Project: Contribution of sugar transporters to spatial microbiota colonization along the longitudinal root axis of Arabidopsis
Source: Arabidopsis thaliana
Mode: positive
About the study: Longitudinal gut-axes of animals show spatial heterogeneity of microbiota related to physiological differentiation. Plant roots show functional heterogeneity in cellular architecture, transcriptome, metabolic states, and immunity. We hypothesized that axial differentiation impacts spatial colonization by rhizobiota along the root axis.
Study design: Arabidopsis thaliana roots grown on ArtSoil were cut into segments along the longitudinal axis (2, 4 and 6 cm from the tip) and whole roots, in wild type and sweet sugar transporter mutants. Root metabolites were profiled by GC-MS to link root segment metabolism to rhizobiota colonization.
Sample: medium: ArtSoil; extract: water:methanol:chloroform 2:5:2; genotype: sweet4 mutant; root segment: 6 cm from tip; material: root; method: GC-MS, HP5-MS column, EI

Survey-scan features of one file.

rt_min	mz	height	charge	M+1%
19.96	151.0	6.2e3	1	19
19.96	263.1	6.2e3	1	28
19.96	234.1	5.8e3	-	-
19.96	433.2	5.8e3	1	34
19.96	275.1	5.5e3	1	21
19.96	277.1	5.3e3	-	-
19.96	335.1	5.2e3	1	36
19.96	399.0	5.0e3	1	40
19.96	373.1	5.0e3	-	-
19.96	377.1	4.4e3	-	-
19.96	339.0	4.3e3	-	-
19.96	417.0	4.1e3	1	34
19.96	111.0	4.0e3	-	-
19.96	269.0	3.9e3	-	-
19.96	328.0	3.7e3	-	-
19.96	465.2	3.2e3	-	-
19.96	280.1	2.7e3	-	-
19.96	375.1	2.7e3	-	-
19.96	287.1	2.4e3	-	-
19.96	379.1	2.4e3	1	39
19.96	311.0	2.2e3	1	34
19.96	535.0	2.1e3	1	52
19.96	213.0	2.1e3	-	-
19.96	315.0	2.0e3	-	-
19.96	160.0	2.0e3	-	-
19.96	340.0	2.0e3	-	-
19.96	449.2	1.9e3	-	-
19.96	195.0	1.8e3	-	-
19.96	250.9	1.8e3	-	-
19.97	374.1	5.6e3	-	-
19.97	461.0	3.6e3	1	40
19.97	475.0	3.2e3	1	45
19.97	489.1	3.1e3	1	52
19.97	329.0	3.1e3	-	-
19.97	577.2	2.3e3	-	-
19.97	413.1	2.3e3	1	44
19.97	393.1	2.2e3	1	31
19.97	466.2	2.1e3	-	-
19.97	288.1	2.1e3	-	-
19.97	353.1	1.8e3	-	-
19.97	211.0	1.8e3	-	-
19.98	270.1	7.0e3	-	-
20.00	284.1	1.1e4	1	27
20.00	212.0	2.4e3	-	-
20.01	70.0	2.7e3	-	-
20.01	213.1	4.4e3	-	-
20.01	83.1	4.2e3	-	-
20.01	111.1	4.2e3	-	-
20.01	97.1	3.8e3	-	-
20.01	95.0	3.2e3	-	-
20.01	159.1	3.2e3	-	-
20.01	112.1	2.5e3	-	-
20.01	123.1	1.9e3	-	-
20.02	201.1	9.3e3	-	-
20.02	313.2	6.9e3	1	30
20.02	329.2	5.3e3	1	31
20.02	71.1	5.0e3	-	-
20.02	98.0	2.9e3	-	-
20.02	139.0	2.5e3	-	-
20.02	297.1	2.3e3	-	-
20.02	172.0	2.0e3	-	-
20.02	84.0	2.4e3	-	-
20.02	469.4	2.2e3	1	41
20.02	82.0	2.1e3	-	-
20.10	159.1	4.4e3	-	-
20.10	231.1	3.8e3	-	-
20.10	109.0	2.7e3	-	-
20.10	215.1	2.6e3	-	-
20.10	99.1	2.4e3	-	-
20.10	313.2	9.4e3	1	30
20.10	83.1	6.4e3	-	-
20.10	145.1	5.5e3	-	-
20.10	97.1	5.5e3	-	-
20.10	213.1	5.3e3	-	-
20.10	85.1	4.8e3	-	-
20.10	132.0	4.6e3	-	-
20.10	98.0	4.2e3	-	-
20.10	157.0	3.7e3	-	-
20.10	139.1	3.5e3	-	-
20.10	229.1	3.4e3	-	-
20.10	70.1	3.3e3	-	-
20.10	113.1	3.3e3	-	-
20.10	172.0	3.2e3	-	-
20.10	173.0	3.0e3	-	-
20.10	246.1	2.7e3	-	-
20.10	171.1	2.6e3	-	-
20.10	228.1	2.5e3	-	-
20.10	170.0	2.3e3	-	-
20.11	201.1	1.1e4	1	23
20.11	117.0	8.5e3	-	-
20.11	329.2	7.7e3	1	34
20.11	71.1	5.6e3	-	-
20.11	169.0	4.8e3	-	-
20.11	95.0	4.7e3	-	-
20.11	143.0	4.3e3	-	-
20.11	247.1	4.0e3	1	29
20.11	112.1	3.7e3	-	-
20.11	81.1	3.3e3	-	-
20.11	84.0	3.0e3	-	-
20.11	91.0	3.0e3	-	-
